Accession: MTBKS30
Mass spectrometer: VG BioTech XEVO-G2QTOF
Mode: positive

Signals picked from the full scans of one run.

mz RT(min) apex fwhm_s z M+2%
258.890 0.27 1.3e2 2 - -
184.990 0.27 1.4e2 4 - -
146.937 0.29 1.4e2 8 - -
241.886 0.31 1.4e2 2 - -
136.954 0.31 1.4e2 2 - -
97.968 0.31 3.1e2 4 - -
145.930 0.35 2.8e2 5 - -
171.994 0.35 1.8e2 5 - -
136.952 0.35 1.6e2 4 - -
184.985 0.35 2.6e2 8 - -
145.956 0.35 1.9e2 3 - -
159.964 0.37 2.5e2 6 - -
157.999 0.37 2.3e2 2 - -
161.965 0.37 1.9e2 3 - -
131.969 0.37 1.6e2 3 - -
182.961 0.38 2.0e2 8 - -
139.968 0.38 1.3e2 2 - -
97.969 0.40 3.2e2 2 - -
145.932 0.41 2.0e2 4 - -
96.960 0.41 1.9e2 2 - -
130.009 0.41 1.8e2 7 - -
154.966 0.41 1.9e2 4 - -
186.978 0.42 1.3e2 7 - -
153.129 0.43 1.4e2 2 - -
171.990 0.44 1.3e2 7 - -
159.967 0.45 2.9e2 6 - -
156.968 0.45 2.7e2 4 - -
107.952 0.45 2.0e2 3 - -
136.951 0.45 1.4e2 3 - -
156.965 0.45 2.3e2 2 - -
140.994 0.45 1.5e2 5 - -
139.963 0.46 2.5e2 2 - -
147.931 0.46 1.9e2 3 - -
111.020 0.48 1.3e2 3 - -
146.936 0.50 2.0e2 7 - -
184.991 0.51 2.3e2 3 - -
187.963 0.51 1.5e2 3 - -
149.932 0.51 1.3e2 3 - -
154.968 0.52 1.8e2 3 - -
182.961 0.53 2.6e2 2 - -
142.964 0.53 1.9e2 2 - -
139.963 0.53 1.9e2 2 - -
145.956 0.53 1.8e2 2 - -
149.929 0.53 2.0e2 3 - -
89.940 0.54 2.0e2 2 - -
182.982 0.55 3.8e2 7 - -
147.929 0.55 2.1e2 1 - -
96.964 0.56 2.0e2 2 - -
182.985 0.58 4.0e2 6 - -
143.962 0.58 2.9e2 3 - -
241.884 0.58 1.7e2 2 - -
187.963 0.58 1.3e2 3 - -
130.006 0.59 1.5e2 5 - -
102.012 0.59 1.4e2 2 - -
158.001 0.60 2.1e2 2 - -
159.961 0.61 1.7e2 2 - -
184.985 0.61 3.0e2 6 - -
159.969 0.62 3.6e2 5 - -
118.940 0.62 3.5e2 7 - -
96.960 0.62 2.5e2 3 - -
117.933 0.63 2.7e2 6 - -
171.995 0.63 1.5e2 3 - -
130.011 0.63 1.4e2 4 - -
154.964 0.63 1.3e2 5 - -
143.959 0.65 3.8e2 6 - -
161.967 0.65 2.2e2 3 - -
139.961 0.65 1.6e2 4 - -
153.130 0.66 1.5e2 3 - -
142.959 0.66 2.7e2 8 - -
147.928 0.66 1.4e2 4 - -
131.967 0.67 1.3e2 5 - -
145.956 0.67 1.7e2 2 - -
154.967 0.67 1.5e2 2 - -
145.931 0.68 2.3e2 5 - -
231.915 0.70 2.3e2 4 - -
244.945 0.72 3.4e2 4 - -
94.544 0.72 2.2e2 6 - -
189.159 0.83 3.5e2 5 - -
243.028 0.93 3.0e2 8 - -
351.073 0.93 2.9e2 6 - -
399.149 0.93 1.4e2 12 - -
307.099 0.95 4.8e2 8 - -
101.024 0.95 3.6e2 7 - -
83.048 0.95 3.6e2 8 - -
186.075 0.95 3.4e2 8 - -
271.088 0.95 3.3e2 7 - -
491.178 0.95 3.1e2 7 - -
133.050 0.95 3.0e2 6 - -
181.047 0.95 2.3e2 7 - -
280.057 0.95 2.1e2 6 - -
159.029 0.95 1.7e2 8 - -
307.010 0.95 1.5e2 8 - -
102.058 0.95 1.4e2 10 - -
158.116 0.97 3.7e2 4 - -
233.985 0.97 3.3e2 12 - -
182.080 0.97 3.0e2 11 - -
112.076 0.97 3.0e2 5 - -
101.058 0.97 2.7e2 7 - -
146.118 0.97 2.6e2 7 - -
148.097 0.97 2.6e2 6 - -
577.099 0.97 2.4e2 4 - -
70.066 0.97 2.1e2 8 - -
166.086 0.97 1.8e2 12 - -
348.074 0.97 1.8e2 6 - -
203.054 0.97 1.6e2 12 - -
331.952 0.97 1.6e2 6 - -
380.006 0.97 1.5e2 9 - -
103.038 0.97 1.4e2 8 - -
354.609 0.97 1.3e2 7 - -
365.107 0.98 3.3e2 5 - -
190.106 0.98 2.4e2 7 - -
530.055 0.98 2.1e2 3 - -
323.082 0.98 2.0e2 9 - -
273.084 0.98 1.7e2 6 - -
378.033 0.98 1.6e2 7 - -
410.009 0.98 1.6e2 7 - -
305.030 1.00 3.5e2 6 - -
517.005 1.00 2.3e2 5 - -
346.046 1.00 1.7e2 5 - -
265.020 1.02 3.4e2 4 - -
306.000 1.02 3.3e2 9 - -
219.023 1.02 2.4e2 7 - -
172.058 1.02 1.9e2 6 - -
223.063 1.02 1.3e2 14 - -
306.009 1.05 3.5e2 8 - -
142.089 1.05 2.3e2 5 - -
278.944 1.05 1.8e2 5 - -
265.011 1.05 1.7e2 8 - -
248.963 1.05 1.4e2 5 - -
254.972 1.05 1.3e2 6 - -
184.978 1.06 1.9e2 5 - -
319.986 1.06 1.5e2 6 - -
126.970 1.06 1.5e2 4 - -
123.056 1.06 1.4e2 6 - -
190.044 1.06 1.3e2 5 - -
202.953 1.07 4.1e2 6 - -
177.955 1.07 3.5e2 12 - -
161.045 1.07 3.4e2 6 - -
102.090 1.07 2.0e2 2 - -
284.137 1.07 1.8e2 6 - -
247.963 1.07 1.5e2 8 - -
619.979 1.07 1.4e2 7 - -
333.963 1.09 2.8e2 5 - -
215.967 1.09 1.8e2 4 - -
344.087 1.09 1.2e2 8 - -
393.991 1.10 3.5e2 4 - -
285.920 1.10 2.9e2 3 - -
259.963 1.10 2.3e2 7 - -
131.033 1.10 2.3e2 10 - -
171.035 1.10 2.0e2 5 - -
217.954 1.10 1.8e2 4 - -
319.966 1.10 1.7e2 6 - -
188.946 1.10 1.4e2 4 - -
323.970 1.11 1.8e2 4 - -
99.008 1.11 1.7e2 3 - -
324.978 1.11 1.5e2 14 - -
135.028 1.11 1.5e2 5 - -
123.010 1.11 1.4e2 4 - -
231.964 1.12 4.3e2 8 - -
159.945 1.12 3.6e2 7 - -
393.980 1.12 2.3e2 5 - -
244.974 1.12 1.5e2 4 - -
138.059 1.12 1.3e2 5 - -
150.078 1.13 3.6e2 4 - -
150.061 1.13 2.2e2 7 - -
172.062 1.13 1.9e2 5 - -
234.954 1.13 1.4e2 6 - -
171.027 1.13 3.7e2 9 - -
143.030 1.13 3.4e2 7 - -
141.015 1.13 2.9e2 3 - -
285.904 1.13 2.2e2 4 - -
245.111 1.13 2.0e2 4 - -
182.984 1.13 1.5e2 6 - -
184.974 1.13 1.5e2 3 - -
251.063 1.13 1.4e2 4 - -
298.101 1.13 1.3e2 5 - -
85.032 1.13 1.3e2 5 - -
233.060 1.14 3.2e2 4 - -
216.965 1.14 2.4e2 6 - -
336.980 1.14 1.4e2 4 - -
286.917 1.15 2.8e2 3 - -
113.963 1.16 4.0e2 7 - -
128.951 1.16 3.1e2 24 - -
176.089 1.16 1.4e2 6 - -
130.967 1.18 4.7e2 22 - -
131.035 1.18 4.6e2 4 - -
101.023 1.18 3.1e2 10 - -
128.069 1.18 3.1e2 4 - -
95.013 1.18 2.9e2 5 - -
130.023 1.18 2.5e2 3 - -
305.969 1.18 1.8e2 5 - -
245.941 1.18 1.4e2 5 - -
187.943 1.18 1.4e2 8 - -
72.081 1.19 3.4e2 5 - -
130.089 1.19 2.5e2 8 - -
380.975 1.19 2.5e2 2 - -
188.094 1.19 2.1e2 5 - -
148.095 1.20 1.4e2 4 - -
256.079 1.22 1.9e2 6 - -
128.067 1.22 1.8e2 4 - -
287.977 1.22 1.7e2 3 - -
193.034 1.22 1.6e2 4 - -
128.946 1.22 1.3e2 9 - -
392.979 1.22 1.3e2 5 - -
246.956 1.23 1.6e2 4 - -
124.038 1.24 4.8e2 2 - -
215.015 1.24 2.0e2 9 - -
299.934 1.24 1.5e2 5 - -
336.945 1.24 1.5e2 6 - -
141.005 1.24 1.4e2 6 - -
146.119 1.25 2.4e2 4 - -
114.971 1.25 1.9e2 7 - -
186.952 1.25 1.6e2 5 - -
160.094 1.26 2.7e2 19 - -
343.915 1.26 2.6e2 13 - -
186.115 1.26 2.4e2 7 - -
171.030 1.26 2.1e2 12 - -
405.005 1.26 1.9e2 13 - -
292.956 1.26 1.6e2 9 - -
161.964 1.26 1.3e2 6 - -
346.919 1.26 1.2e2 7 - -
160.060 1.27 4.4e2 6 - -
391.990 1.27 2.5e2 5 - -
118.943 1.27 1.9e2 9 - -
217.945 1.27 1.8e2 5 - -
131.021 1.27 1.5e2 6 - -
305.026 1.27 1.4e2 5 - -
281.054 1.27 1.3e2 8 - -
160.063 1.29 4.3e2 8 - -
160.098 1.29 3.0e2 10 - -
391.974 1.29 2.5e2 14 - -
143.961 1.29 1.4e2 10 - -
158.017 1.32 2.5e2 19 - -
409.024 1.32 1.9e2 6 - -
96.959 1.32 1.4e2 7 - -
426.008 1.32 1.4e2 6 - -
133.031 1.34 4.7e2 6 - -
142.124 1.34 3.0e2 9 - -
184.983 1.34 1.4e2 7 - -
299.940 1.34 1.3e2 8 - -
202.954 1.35 3.9e2 4 - -
264.957 1.35 1.9e2 11 - -
303.988 1.35 1.6e2 6 - -
155.976 1.35 1.4e2 10 - -
148.061 1.36 3.6e2 3 - -
162.026 1.36 2.7e2 7 - -
131.033 1.36 2.1e2 8 - -
173.962 1.36 2.0e2 5 - -
305.968 1.36 1.9e2 4 - -
116.068 1.36 1.8e2 5 - -
299.929 1.36 1.4e2 8 - -
115.035 1.36 1.3e2 6 - -
172.977 1.38 2.6e2 3 - -
242.982 1.38 2.5e2 10 - -
231.096 1.39 2.6e2 7 - -
174.078 1.39 1.7e2 14 - -
85.029 1.42 1.5e2 13 - -
297.081 1.42 1.3e2 15 - -
287.982 1.46 4.1e2 11 - -
140.003 1.46 4.1e2 9 - -
174.073 1.46 1.4e2 11 - -
143.955 1.46 1.4e2 10 - -
198.149 1.47 3.4e2 6 - -
137.056 1.47 2.5e2 8 - -
186.113 1.47 1.6e2 5 - -
391.987 1.49 2.8e2 8 - -
144.102 1.50 3.8e2 6 - -
439.989 1.50 3.4e2 7 - -
407.029 1.50 3.1e2 8 - -
148.061 1.50 2.7e2 5 - -
137.061 1.50 2.1e2 8 - -
395.996 1.50 1.8e2 8 - -
435.977 1.50 1.6e2 11 - -
394.993 1.52 3.5e2 7 - -
193.035 1.52 3.3e2 13 - -
215.014 1.52 2.7e2 12 - -
143.949 1.52 2.1e2 4 - -
172.010 1.52 1.4e2 13 - -
68.998 1.53 2.3e2 14 - -
439.973 1.53 2.3e2 11 - -
212.010 1.53 2.1e2 6 - -
420.972 1.53 1.6e2 11 - -
347.974 1.53 1.5e2 7 - -
206.011 1.53 1.5e2 8 - -
172.096 1.55 3.8e2 14 - -
440.980 1.55 3.5e2 6 - -
407.038 1.55 2.0e2 8 - -
347.980 1.55 1.9e2 11 - -
242.067 1.55 1.6e2 10 - -
292.959 1.55 1.4e2 6 - -
382.016 1.55 1.3e2 5 - -
164.073 1.58 3.6e2 9 - -
162.076 1.58 2.0e2 8 - -
187.940 1.60 2.0e2 16 - -
120.063 1.60 1.5e2 7 - -
186.956 1.60 1.4e2 6 - -
114.970 1.60 1.4e2 7 - -
183.089 1.60 1.3e2 4 - -
176.029 1.60 1.2e2 7 - -
148.059 1.61 3.7e2 6 - -
160.109 1.61 1.7e2 8 - -
136.071 1.61 1.5e2 5 - -
335.945 1.62 4.6e2 9 - -
202.953 1.62 4.2e2 8 - -
381.073 1.62 1.7e2 2 - -
96.960 1.62 1.3e2 5 - -
205.951 1.62 1.3e2 4 - -
188.090 1.62 3.5e2 8 - -
127.038 1.62 3.0e2 3 - -
135.945 1.62 1.8e2 5 - -
241.160 1.62 1.3e2 4 - -
160.105 1.63 2.5e2 7 - -
335.973 1.63 1.7e2 5 - -
172.065 1.63 1.9e2 3 - -
143.958 1.63 1.8e2 6 - -
115.038 1.63 1.6e2 10 - -
114.055 1.64 3.3e2 18 - -
381.080 1.64 2.0e2 10 - -
127.042 1.64 1.6e2 3 - -
190.070 1.65 3.7e2 3 - -
121.066 1.65 1.9e2 3 - -
230.989 1.65 2.6e2 4 - -
287.984 1.65 1.9e2 4 - -
149.931 1.66 1.3e2 2 - -
123.054 1.66 2.4e2 12 - -
245.949 1.66 1.6e2 2 - -
132.067 1.66 1.5e2 3 - -
153.040 1.66 1.4e2 6 - -
140.995 1.66 1.2e2 2 - -
160.097 1.67 2.0e2 6 - -
140.005 1.67 1.3e2 3 - -
202.952 1.68 4.1e2 4 - -
381.085 1.68 2.4e2 4 - -
130.025 1.68 1.8e2 3 - -
174.081 1.68 1.8e2 6 - -
176.089 1.69 1.3e2 5 - -
135.945 1.70 3.0e2 4 - -
113.963 1.70 2.7e2 10 - -
308.101 1.72 2.7e2 4 - -
172.058 1.72 2.3e2 5 - -
190.072 1.73 3.9e2 5 - -
393.979 1.73 1.5e2 5 - -
172.061 1.73 2.6e2 4 - -
242.980 1.73 1.6e2 3 - -
171.993 1.73 1.5e2 4 - -
186.113 1.74 2.2e2 3 - -
189.038 1.74 2.2e2 2 - -
96.958 1.74 1.3e2 2 - -
148.061 1.74 3.3e2 5 - -
145.048 1.74 1.9e2 5 - -
277.031 1.74 1.6e2 6 - -
202.142 1.74 1.4e2 3 - -
186.109 1.75 2.5e2 3 - -
229.149 1.75 2.4e2 3 - -
420.187 1.75 1.3e2 4 - -
428.031 1.75 1.2e2 6 - -
229.158 1.75 2.8e2 5 - -
261.942 1.76 2.3e2 2 - -
98.983 1.76 2.0e2 6 - -
381.078 1.76 1.7e2 8 - -
193.928 1.76 1.5e2 5 - -
393.986 1.76 1.3e2 5 - -
147.027 1.77 2.4e2 8 - -
213.982 1.77 1.5e2 3 - -
157.095 1.77 1.4e2 3 - -
175.085 1.77 4.8e2 4 - -
251.138 1.77 4.2e2 3 - -
147.043 1.77 3.9e2 3 - -
119.047 1.77 1.8e2 4 - -
123.043 1.78 3.0e2 4 - -
319.981 1.78 2.7e2 5 - -
123.045 1.79 2.7e2 4 - -
166.078 1.79 1.6e2 4 - -
217.951 1.79 1.5e2 3 - -
142.124 1.81 1.8e2 4 - -
158.116 1.81 1.7e2 3 - -
242.138 1.82 2.7e2 3 - -
186.953 1.82 1.7e2 4 - -
159.959 1.82 1.3e2 6 - -
241.114 1.82 1.5e2 4 - -
176.091 1.83 3.5e2 7 - -
242.985 1.83 1.6e2 7 - -
171.150 1.83 1.3e2 6 - -
169.980 1.84 1.5e2 5 - -
322.102 1.84 1.6e2 5 - -
242.141 1.84 1.4e2 2 - -
307.081 1.87 2.5e2 5 - -
87.101 1.87 1.3e2 7 - -
237.089 1.88 4.2e2 4 - -
136.064 1.88 2.1e2 6 - -
325.140 1.88 1.8e2 5 - -
113.968 1.89 1.3e2 4 - -
308.096 1.90 2.5e2 3 - -
160.094 1.90 1.4e2 5 - -
186.957 1.90 2.9e2 11 - -
111.020 1.90 2.4e2 6 - -
171.989 1.90 1.6e2 5 - -
476.123 1.90 1.5e2 4 - -
229.153 1.91 3.0e2 2 - -
130.007 1.91 1.6e2 10 - -
